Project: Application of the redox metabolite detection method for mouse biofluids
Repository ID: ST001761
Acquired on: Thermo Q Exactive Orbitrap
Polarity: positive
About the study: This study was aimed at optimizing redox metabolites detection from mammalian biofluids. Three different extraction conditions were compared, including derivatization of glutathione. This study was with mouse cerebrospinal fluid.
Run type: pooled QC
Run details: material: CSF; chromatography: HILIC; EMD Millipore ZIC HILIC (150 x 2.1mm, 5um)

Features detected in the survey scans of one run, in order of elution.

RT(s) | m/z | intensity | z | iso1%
1038 | 137.096 | 2.1e4 | - | -
1038 | 400.856 | 1.9e4 | - | -
1039 | 139.018 | 9.1e4 | - | -
1039 | 183.102 | 2.8e4 | - | -
1039 | 234.149 | 2.0e4 | - | -
1039 | 164.136 | 1.9e4 | - | -
1039 | 187.096 | 1.8e4 | - | -
1039 | 139.087 | 1.8e4 | - | -
1041 | 127.112 | 2.7e4 | - | -
1041 | 685.201 | 2.6e4 | - | -
1041 | 191.128 | 2.1e4 | - | -
1041 | 165.139 | 2.0e4 | - | -
1041 | 274.910 | 1.9e4 | - | -
1042 | 141.066 | 2.4e4 | - | -
1042 | 317.149 | 2.2e4 | - | -
1042 | 415.211 | 2.0e4 | - | -
1042 | 155.982 | 1.8e4 | - | -
1042 | 185.092 | 1.8e4 | - | -
1044 | 154.948 | 2.0e4 | - | -
1044 | 412.850 | 1.6e4 | - | -
1044 | 145.122 | 1.6e4 | - | -
1045 | 251.978 | 2.5e4 | - | -
1045 | 224.083 | 2.2e4 | - | -
1045 | 223.096 | 2.0e4 | - | -
1047 | 346.981 | 3.2e4 | - | -
1047 | 445.119 | 3.0e4 | - | -
1047 | 335.906 | 2.2e4 | - | -
1047 | 116.071 | 2.1e4 | - | -
1047 | 157.170 | 1.9e4 | - | -
1047 | 147.101 | 1.9e4 | - | -
1050 | 221.017 | 4.3e4 | - | -
1052 | 201.160 | 2.2e4 | - | -
1052 | 177.112 | 2.0e4 | - | -
1052 | 164.128 | 2.0e4 | - | -
1053 | 196.133 | 2.1e4 | - | -
1053 | 144.102 | 2.0e4 | - | -
1053 | 145.019 | 1.7e4 | - | -
1055 | 142.086 | 2.6e4 | - | -
1055 | 204.087 | 2.2e4 | - | -
1055 | 127.050 | 1.8e4 | - | -
1055 | 277.957 | 1.6e4 | - | -
1056 | 127.123 | 2.2e4 | - | -
1056 | 199.133 | 1.6e4 | - | -
1058 | 139.018 | 7.3e4 | - | -
1058 | 156.077 | 2.3e4 | - | -
1058 | 308.885 | 2.1e4 | - | -
1058 | 517.428 | 1.8e4 | - | -
1058 | 209.165 | 1.8e4 | - | -
1059 | 181.939 | 4.1e4 | - | -
1059 | 125.038 | 3.1e4 | - | -
1059 | 250.994 | 2.7e4 | - | -
1059 | 148.025 | 2.5e4 | - | -
1059 | 210.112 | 2.5e4 | - | -
1059 | 155.154 | 1.9e4 | - | -
1059 | 424.362 | 1.9e4 | - | -
1059 | 326.146 | 1.8e4 | - | -
1059 | 415.917 | 1.8e4 | - | -
1059 | 314.146 | 1.8e4 | - | -
1059 | 74.113 | 1.7e4 | - | -
1059 | 244.932 | 1.7e4 | - | -
1061 | 163.071 | 4.5e4 | - | -
1061 | 173.117 | 2.8e4 | - | -
1061 | 476.394 | 2.6e4 | - | -
1061 | 337.940 | 2.6e4 | - | -
1061 | 156.102 | 2.5e4 | - | -
1061 | 193.122 | 2.5e4 | - | -
1061 | 89.107 | 2.3e4 | - | -
1061 | 400.856 | 2.3e4 | - | -
1061 | 539.163 | 2.1e4 | - | -
1061 | 197.117 | 1.8e4 | - | -
1061 | 277.179 | 1.8e4 | - | -
1061 | 109.076 | 1.7e4 | - | -
1061 | 89.071 | 1.7e4 | - | -
1061 | 136.112 | 1.6e4 | - | -
1062 | 375.937 | 5.2e4 | - | -
1062 | 184.133 | 2.2e4 | - | -
1062 | 188.129 | 2.1e4 | - | -
1062 | 140.959 | 2.0e4 | - | -
1062 | 408.272 | 1.9e4 | - | -
1064 | 280.983 | 4.6e4 | - | -
1065 | 256.983 | 4.4e4 | - | -
1065 | 217.107 | 2.2e4 | - | -
1065 | 222.965 | 2.0e4 | - | -
1065 | 103.956 | 1.8e4 | - | -
1065 | 113.071 | 1.8e4 | - | -
1065 | 193.159 | 1.7e4 | - | -
1067 | 98.984 | 3.7e4 | - | -
1067 | 158.118 | 2.7e4 | - | -
1067 | 84.044 | 2.3e4 | - | -
1067 | 285.200 | 2.2e4 | - | -
1067 | 195.088 | 2.2e4 | - | -
1067 | 465.376 | 2.1e4 | - | -
1067 | 480.233 | 2.0e4 | - | -
1067 | 152.107 | 1.8e4 | - | -
1068 | 176.103 | 5.1e4 | - | -
1068 | 190.050 | 2.2e4 | - | -
1068 | 550.217 | 1.9e4 | - | -
1068 | 305.268 | 1.9e4 | - | -
1070 | 137.071 | 2.0e4 | - | -
1070 | 488.300 | 1.8e4 | - | -
1070 | 164.930 | 1.7e4 | - | -
1071 | 759.220 | 2.5e4 | - | -
1071 | 147.102 | 1.9e4 | - | -
1071 | 169.170 | 1.8e4 | - | -
1073 | 274.994 | 8.4e4 | - | -
1073 | 166.097 | 2.5e4 | - | -
1073 | 359.922 | 2.4e4 | - | -
1073 | 203.993 | 2.0e4 | - | -
1073 | 185.127 | 1.9e4 | - | -
1073 | 121.101 | 1.8e4 | - | -
1073 | 412.850 | 1.7e4 | - | -
1073 | 300.201 | 1.7e4 | - | -
1074 | 422.864 | 3.7e4 | - | -
1074 | 129.102 | 3.1e4 | - | -
1074 | 453.902 | 3.0e4 | - | -
1074 | 570.456 | 2.8e4 | - | -
1074 | 155.990 | 2.3e4 | - | -
1074 | 449.366 | 2.3e4 | - | -
1074 | 165.139 | 2.1e4 | - | -
1074 | 182.024 | 1.8e4 | - | -
1074 | 154.948 | 1.6e4 | - | -
1076 | 147.076 | 1.8e4 | - | -
1076 | 112.076 | 1.8e4 | - | -
1076 | 380.336 | 1.7e4 | - | -
1077 | 191.128 | 2.3e4 | - | -
1077 | 195.983 | 1.7e4 | - | -
1077 | 129.139 | 1.7e4 | - | -
1079 | 156.077 | 2.2e4 | - | -
1079 | 760.218 | 2.1e4 | - | -
1079 | 153.102 | 1.8e4 | - | -
1079 | 131.118 | 1.8e4 | - | -
1079 | 340.915 | 1.6e4 | - | -
1079 | 344.227 | 1.6e4 | - | -
1080 | 98.984 | 3.9e4 | - | -
1080 | 375.925 | 2.5e4 | - | -
1080 | 215.973 | 2.5e4 | - | -
1080 | 371.315 | 2.4e4 | - | -
1080 | 177.112 | 2.2e4 | - | -
1080 | 244.190 | 2.2e4 | - | -
1080 | 244.933 | 1.9e4 | - | -
1082 | 143.081 | 2.6e4 | - | -
1082 | 230.139 | 2.5e4 | - | -
1082 | 137.025 | 1.9e4 | - | -
1082 | 154.134 | 1.9e4 | - | -
1082 | 204.087 | 1.9e4 | - | -
1083 | 221.074 | 1.9e4 | - | -
1083 | 269.004 | 1.8e4 | - | -
1085 | 233.967 | 8.2e4 | - | -
1085 | 102.013 | 3.9e4 | - | -
1085 | 125.038 | 2.5e4 | - | -
1085 | 418.892 | 2.2e4 | - | -
1085 | 199.133 | 2.1e4 | - | -
1085 | 120.089 | 2.1e4 | - | -
1085 | 195.138 | 1.9e4 | - | -
1085 | 417.237 | 1.7e4 | - | -
1085 | 125.060 | 1.6e4 | - | -
1086 | 139.018 | 6.9e4 | - | -
1086 | 251.070 | 2.1e4 | - | -
1086 | 159.065 | 2.0e4 | - | -
1086 | 185.092 | 1.9e4 | - | -
1088 | 353.120 | 2.1e4 | - | -
1088 | 200.128 | 2.0e4 | - | -
1088 | 140.071 | 1.6e4 | - | -
1089 | 174.001 | 6.6e4 | - | -
1089 | 179.990 | 2.7e4 | - | -
1091 | 257.967 | 6.1e4 | - | -
1091 | 612.180 | 3.1e4 | - | -
1091 | 158.081 | 1.9e4 | - | -
1091 | 144.043 | 1.9e4 | - | -
1091 | 224.185 | 1.6e4 | - | -
1092 | 351.937 | 8.9e4 | - | -
1092 | 136.076 | 2.4e4 | - | -
1092 | 133.101 | 1.8e4 | - | -
1092 | 146.081 | 1.7e4 | - | -
1094 | 139.018 | 7.9e4 | - | -
1094 | 185.128 | 2.0e4 | - | -
1094 | 163.112 | 2.0e4 | - | -
1095 | 126.066 | 2.1e4 | - | -
1097 | 438.378 | 2.5e4 | - | -
1097 | 169.170 | 1.8e4 | - | -
1097 | 332.005 | 1.8e4 | - | -
1097 | 154.050 | 1.8e4 | - | -
1098 | 375.902 | 2.5e4 | - | -
1098 | 335.907 | 2.0e4 | - | -
1098 | 394.352 | 1.9e4 | - | -
1098 | 262.165 | 1.8e4 | - | -
1100 | 300.923 | 2.8e4 | - | -
1100 | 142.948 | 1.9e4 | - | -
1100 | 164.930 | 1.7e4 | - | -
1101 | 274.944 | 9.0e4 | - | -
1101 | 116.071 | 1.9e4 | - | -
1101 | 235.153 | 1.9e4 | - | -
1101 | 405.299 | 1.8e4 | - | -
1101 | 312.899 | 1.6e4 | - | -
1103 | 119.040 | 5.9e4 | - | -
1103 | 125.038 | 2.6e4 | - | -
1103 | 158.137 | 2.1e4 | - | -
1103 | 140.082 | 2.0e4 | - | -
1103 | 300.201 | 1.8e4 | - | -
1103 | 153.102 | 1.7e4 | - | -
1104 | 152.107 | 1.8e4 | - | -
1104 | 152.071 | 1.7e4 | - | -
1106 | 210.112 | 1.8e4 | - | -
1107 | 297.960 | 1.0e5 | - | -
1107 | 183.138 | 2.5e4 | - | -
1107 | 219.971 | 2.3e4 | - | -
1107 | 180.003 | 1.9e4 | - | -
1107 | 155.154 | 1.8e4 | - | -
1107 | 166.086 | 1.7e4 | - | -
1109 | 219.983 | 6.5e4 | - | -
1109 | 254.175 | 1.9e4 | - | -
1109 | 480.233 | 1.7e4 | - | -
1110 | 120.024 | 8.2e4 | - | -
1110 | 98.984 | 3.7e4 | - | -
1110 | 177.112 | 2.2e4 | - | -
1110 | 112.039 | 2.0e4 | - | -
1110 | 127.123 | 1.9e4 | - | -
1112 | 580.322 | 5.1e4 | - | -
1112 | 126.128 | 2.5e4 | - | -
1112 | 129.066 | 2.4e4 | - | -
1112 | 195.088 | 2.2e4 | - | -
1112 | 201.160 | 2.1e4 | - | -
1112 | 297.925 | 1.9e4 | - | -
1112 | 468.389 | 1.7e4 | - | -
1113 | 334.873 | 2.5e4 | - | -
1113 | 117.102 | 2.4e4 | - | -
1113 | 88.112 | 2.2e4 | - | -
1113 | 139.087 | 1.6e4 | - | -
1115 | 79.021 | 2.2e4 | - | -
1115 | 155.081 | 1.8e4 | - | -
1115 | 544.457 | 1.7e4 | - | -
1116 | 239.128 | 2.4e4 | - | -
1116 | 340.915 | 2.1e4 | - | -
1116 | 217.107 | 2.0e4 | - | -
1116 | 99.055 | 2.0e4 | - | -
1118 | 400.882 | 2.5e4 | - | -
1118 | 144.102 | 1.9e4 | - | -
1119 | 418.893 | 2.3e4 | - | -
1119 | 118.123 | 2.1e4 | - | -
1119 | 278.268 | 2.0e4 | - | -
1119 | 124.076 | 1.8e4 | - | -
1119 | 350.326 | 1.7e4 | - | -
1121 | 164.136 | 2.4e4 | - | -
1121 | 158.137 | 1.9e4 | - | -
1122 | 196.133 | 2.6e4 | - | -
1122 | 251.046 | 1.8e4 | - | -
1124 | 118.068 | 2.6e4 | - | -
1124 | 200.128 | 2.2e4 | - | -
1124 | 136.076 | 1.9e4 | - | -
1124 | 182.024 | 1.9e4 | - | -
1125 | 195.983 | 2.0e4 | - | -
1127 | 273.960 | 9.8e4 | - | -
1127 | 220.182 | 2.5e4 | - | -
1127 | 129.091 | 2.4e4 | - | -
1127 | 164.107 | 2.2e4 | - | -
1127 | 153.066 | 1.9e4 | - | -
1127 | 140.082 | 1.7e4 | - | -
1127 | 137.025 | 1.6e4 | - | -
1128 | 260.912 | 2.2e4 | - | -
1130 | 139.050 | 4.8e4 | - | -
1130 | 251.070 | 2.2e4 | - | -
1130 | 221.074 | 1.9e4 | - | -
1130 | 138.103 | 1.6e4 | - | -
1131 | 139.018 | 5.9e4 | - | -
1131 | 169.170 | 2.0e4 | - | -
1133 | 191.128 | 2.2e4 | - | -
1133 | 298.922 | 2.0e4 | - | -
1133 | 125.038 | 1.8e4 | - | -
1133 | 759.220 | 1.8e4 | - | -
1133 | 165.091 | 1.7e4 | - | -
1134 | 185.092 | 2.3e4 | - | -
1134 | 175.119 | 1.8e4 | - | -
1134 | 198.962 | 1.7e4 | - | -
1134 | 208.133 | 1.6e4 | - | -
1136 | 156.149 | 4.4e4 | - | -
1136 | 98.984 | 3.9e4 | - | -
1136 | 278.927 | 1.7e4 | - | -
1136 | 462.856 | 1.6e4 | - | -
1137 | 166.046 | 2.7e4 | - | -
1139 | 196.967 | 4.8e4 | - | -
1139 | 685.201 | 2.4e4 | - | -
1139 | 422.838 | 2.2e4 | - | -
1139 | 384.879 | 2.1e4 | - | -
1139 | 188.942 | 2.0e4 | - | -
1139 | 179.990 | 1.9e4 | - | -
1139 | 239.102 | 1.6e4 | - | -
1141 | 218.949 | 1.2e5 | - | -
1141 | 362.897 | 7.3e4 | - | -
1141 | 400.856 | 4.0e4 | - | -
1141 | 300.897 | 2.8e4 | - | -
1141 | 457.157 | 2.6e4 | - | -
1141 | 550.217 | 2.3e4 | - | -
1141 | 196.126 | 1.8e4 | - | -
1142 | 139.050 | 5.0e4 | - | -
1142 | 499.204 | 2.3e4 | - | -
1142 | 164.128 | 2.1e4 | - | -
1142 | 126.103 | 1.7e4 | - | -
1144 | 268.893 | 7.9e4 | - | -
1144 | 202.068 | 4.0e4 | - | -
1144 | 388.850 | 2.7e4 | - | -
1144 | 144.102 | 1.7e4 | - | -
1145 | 242.914 | 7.5e4 | - | -
1145 | 292.908 | 6.5e4 | - | -
1145 | 557.246 | 5.9e4 | - | -
1145 | 250.891 | 4.1e4 | - | -
1145 | 214.032 | 3.5e4 | - | -
1145 | 322.879 | 3.3e4 | - | -
1145 | 240.930 | 2.9e4 | - | -
1145 | 366.868 | 2.3e4 | - | -
1145 | 187.180 | 2.3e4 | - | -
1145 | 277.179 | 2.1e4 | - | -
1145 | 202.933 | 1.8e4 | - | -
1145 | 228.934 | 1.8e4 | - | -
1145 | 305.268 | 1.7e4 | - | -
1147 | 226.936 | 9.1e4 | - | -
1147 | 374.857 | 8.0e4 | - | -
1147 | 414.849 | 7.7e4 | - | -
1147 | 284.920 | 3.7e4 | - | -
1147 | 290.884 | 3.5e4 | - | -
1147 | 306.902 | 3.3e4 | - | -
1147 | 346.894 | 3.1e4 | - | -
1147 | 332.900 | 3.1e4 | - | -
1147 | 322.295 | 2.3e4 | - | -
1147 | 89.107 | 2.3e4 | - | -
1147 | 100.039 | 2.2e4 | - | -
1147 | 327.077 | 2.2e4 | - | -
1147 | 164.930 | 2.1e4 | - | -
1147 | 145.019 | 2.1e4 | - | -
1147 | 223.096 | 2.1e4 | - | -
1147 | 177.112 | 1.9e4 | - | -
1147 | 84.044 | 1.9e4 | - | -
1147 | 201.160 | 1.9e4 | - | -
1147 | 187.945 | 1.8e4 | - | -
1148 | 308.885 | 1.1e5 | - | -
1148 | 398.872 | 5.0e4 | - | -
1148 | 454.842 | 4.5e4 | - | -
1148 | 206.943 | 4.3e4 | - | -
1148 | 358.880 | 4.2e4 | - | -
1148 | 652.756 | 3.7e4 | - | -
1148 | 464.843 | 3.5e4 | - | -
1148 | 152.071 | 2.0e4 | - | -
1150 | 546.793 | 8.9e4 | - | -
1150 | 250.050 | 7.5e4 | - | -
1150 | 586.785 | 4.1e4 | - | -
1150 | 478.837 | 3.8e4 | - | -
1150 | 692.748 | 2.9e4 | - | -
1150 | 676.770 | 2.8e4 | - | -
1150 | 412.866 | 2.7e4 | - | -
1150 | 143.081 | 2.3e4 | - | -
1151 | 128.950 | 7.1e4 | - | -
1151 | 418.871 | 4.6e4 | - | -
1151 | 352.899 | 4.3e4 | - | -
1151 | 570.808 | 2.7e4 | - | -
1151 | 141.102 | 1.9e4 | - | -
1151 | 154.123 | 1.7e4 | - | -
1153 | 551.813 | 4.4e4 | - | -
1153 | 215.164 | 2.8e4 | - | -
1153 | 222.112 | 2.4e4 | - | -
1153 | 480.821 | 2.2e4 | - | -
1153 | 237.169 | 2.2e4 | - | -
1153 | 622.781 | 2.1e4 | - | -
1153 | 136.112 | 2.0e4 | - | -
1154 | 286.928 | 6.8e4 | - | -
1154 | 531.816 | 4.9e4 | - | -
1154 | 690.762 | 2.9e4 | - | -
1154 | 838.713 | 2.5e4 | - | -
1154 | 139.087 | 2.0e4 | - | -
1154 | 129.138 | 1.8e4 | - | -
1156 | 912.692 | 3.4e4 | - | -
1156 | 637.779 | 2.8e4 | - | -
1157 | 101.060 | 3.6e4 | - | -
1157 | 626.789 | 3.3e4 | - | -
1157 | 439.219 | 2.2e4 | - | -
1159 | 128.948 | 1.1e5 | - | -
1159 | 524.835 | 2.7e4 | - | -
1160 | 164.128 | 2.0e4 | - | -
1162 | 584.798 | 5.0e4 | - | -
1162 | 181.122 | 2.5e4 | - | -
1165 | 791.792 | 8.2e4 | - | -
1165 | 749.801 | 7.5e4 | - | -
1165 | 612.837 | 5.9e4 | - | -
1165 | 884.791 | 3.4e4 | - | -
1165 | 139.050 | 3.1e4 | - | -
1165 | 252.123 | 3.0e4 | - | -
1165 | 604.794 | 2.9e4 | - | -
1165 | 677.811 | 2.4e4 | - | -
1165 | 120.089 | 2.3e4 | - | -
1165 | 200.201 | 2.2e4 | - | -
1165 | 165.091 | 1.9e4 | - | -
1166 | 771.783 | 9.6e4 | - | -
1166 | 855.765 | 8.5e4 | - | -
1166 | 846.746 | 4.8e4 | - | -
1166 | 908.746 | 4.4e4 | - | -
1166 | 890.707 | 3.5e4 | - | -
1166 | 441.297 | 2.7e4 | - | -
1166 | 941.718 | 2.2e4 | - | -
1166 | 374.062 | 2.2e4 | - | -
1166 | 96.044 | 2.1e4 | - | -
1166 | 595.302 | 1.7e4 | - | -
1168 | 128.957 | 1.2e5 | - | -
